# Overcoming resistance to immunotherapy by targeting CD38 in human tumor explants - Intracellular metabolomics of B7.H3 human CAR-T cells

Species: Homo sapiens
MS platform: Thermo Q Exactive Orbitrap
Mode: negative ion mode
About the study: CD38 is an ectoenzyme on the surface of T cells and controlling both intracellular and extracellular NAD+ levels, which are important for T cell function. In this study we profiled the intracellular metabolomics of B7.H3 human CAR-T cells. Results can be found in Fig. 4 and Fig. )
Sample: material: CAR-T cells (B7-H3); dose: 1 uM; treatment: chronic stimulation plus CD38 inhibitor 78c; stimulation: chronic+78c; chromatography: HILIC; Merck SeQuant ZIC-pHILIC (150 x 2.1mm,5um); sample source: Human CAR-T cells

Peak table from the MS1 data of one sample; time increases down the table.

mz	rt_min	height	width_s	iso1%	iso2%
141.019	8.85	4.9e5	36	-	-
329.152	8.85	4.9e5	8	-	-
124.988	8.85	4.9e5	35	-	-
276.072	8.85	4.9e5	11	-	-
183.006	8.85	4.5e5	10	-	-
329.922	8.85	4.5e5	17	-	-
313.032	8.85	4.4e5	13	-	-
141.030	8.85	4.3e5	7	-	-
211.931	8.85	4.2e5	8	-	-
330.051	8.85	4.2e5	8	-	-
275.088	8.85	4.2e5	11	-	-
313.908	8.85	4.1e5	16	-	-
230.066	8.85	3.9e5	22	-	-
144.002	8.85	3.7e5	9	-	-
378.072	8.85	3.4e5	6	-	-
246.019	8.85	3.2e5	9	-	-
378.097	8.85	3.2e5	8	-	-
294.178	8.85	3.1e5	23	-	-
301.067	8.85	3.1e5	17	-	-
168.030	8.85	3.1e5	11	-	-
169.014	8.85	3.0e5	16	-	-
207.050	8.85	3.0e5	10	-	-
271.069	8.85	2.8e5	9	-	-
275.053	8.85	2.8e5	10	-	-
229.082	8.85	2.8e5	6	-	-
158.045	8.85	2.5e5	8	-	-
274.056	8.85	2.5e5	13	-	-
273.061	8.85	2.1e5	7	-	-
366.004	8.85	2.0e5	8	-	-
330.059	8.85	1.9e5	7	-	-
347.075	8.85	1.9e5	7	-	-
185.045	8.85	1.6e5	6	-	-
331.047	8.87	1.6e6	15	-	-
391.087	8.87	1.6e6	8	22	33
379.068	8.87	1.3e6	7	-	-
208.985	8.87	1.3e6	9	-	-
139.051	8.87	1.2e6	6	-	-
75.009	8.87	1.2e6	14	-	-
351.073	8.87	1.0e6	6	-	-
549.173	8.87	9.5e5	8	22	39
277.056	8.87	9.2e5	11	-	-
119.035	8.87	8.9e5	15	-	-
379.032	8.87	8.0e5	17	-	-
245.030	8.87	6.6e5	10	-	-
142.014	8.87	5.6e5	7	-	-
114.019	8.87	5.6e5	13	-	-
198.040	8.87	5.5e5	8	-	-
335.089	8.87	5.0e5	5	-	-
607.133	8.87	5.0e5	6	-	-
143.035	8.87	4.3e5	7	-	-
199.024	8.87	3.7e5	15	-	-
409.986	8.87	3.6e5	8	-	-
609.130	8.87	3.4e5	7	-	-
244.045	8.87	3.3e5	10	-	-
806.279	8.87	3.1e5	5	-	-
228.051	8.87	3.1e5	8	-	-
246.061	8.87	3.0e5	8	-	-
233.029	8.87	2.9e5	22	-	-
447.138	8.87	2.7e5	8	-	-
211.024	8.87	2.6e5	9	-	-
331.066	8.87	2.5e5	7	-	-
212.056	8.87	2.2e5	13	-	-
148.033	8.87	1.8e5	7	-	-
378.036	8.87	1.7e5	5	-	-
359.061	8.87	1.7e5	8	-	-
488.967	8.87	1.7e5	14	-	-
160.842	8.89	1.1e6	9	-	-
175.024	8.89	8.6e5	15	-	-
396.045	8.89	7.5e5	7	-	-
184.985	8.89	5.7e5	10	-	-
210.982	8.89	3.9e5	9	-	-
303.035	8.89	3.5e5	9	-	-
321.064	8.89	3.4e5	29	-	-
333.026	8.89	3.4e5	7	-	-
84.951	8.89	3.2e5	10	-	-
189.004	8.89	2.8e5	10	-	-
349.077	8.89	2.7e5	8	-	-
221.031	8.89	2.6e5	5	-	-
187.072	8.89	2.4e5	7	-	-
241.035	8.89	2.4e5	11	-	-
155.035	8.89	2.3e5	13	-	-
173.045	8.89	2.2e5	5	-	-
361.021	8.89	2.1e5	6	-	-
398.042	8.89	1.7e5	6	-	-
223.046	8.89	1.6e5	10	-	-
162.839	8.91	1.2e6	8	-	-
309.046	8.91	8.2e5	6	-	-
334.046	8.91	7.2e5	7	-	-
82.954	8.91	6.4e5	9	-	-
352.093	8.91	6.1e5	5	-	-
154.014	8.91	5.6e5	17	-	-
348.073	8.91	5.1e5	7	-	-
405.095	8.91	4.7e5	8	-	-
288.119	8.91	4.5e5	13	-	-
336.109	8.91	3.9e5	5	-	-
347.042	8.91	3.6e5	8	-	-
318.069	8.91	2.9e5	6	-	-
353.036	8.91	2.7e5	9	-	-
407.083	8.91	2.7e5	14	-	-
128.983	8.91	2.3e5	25	-	-
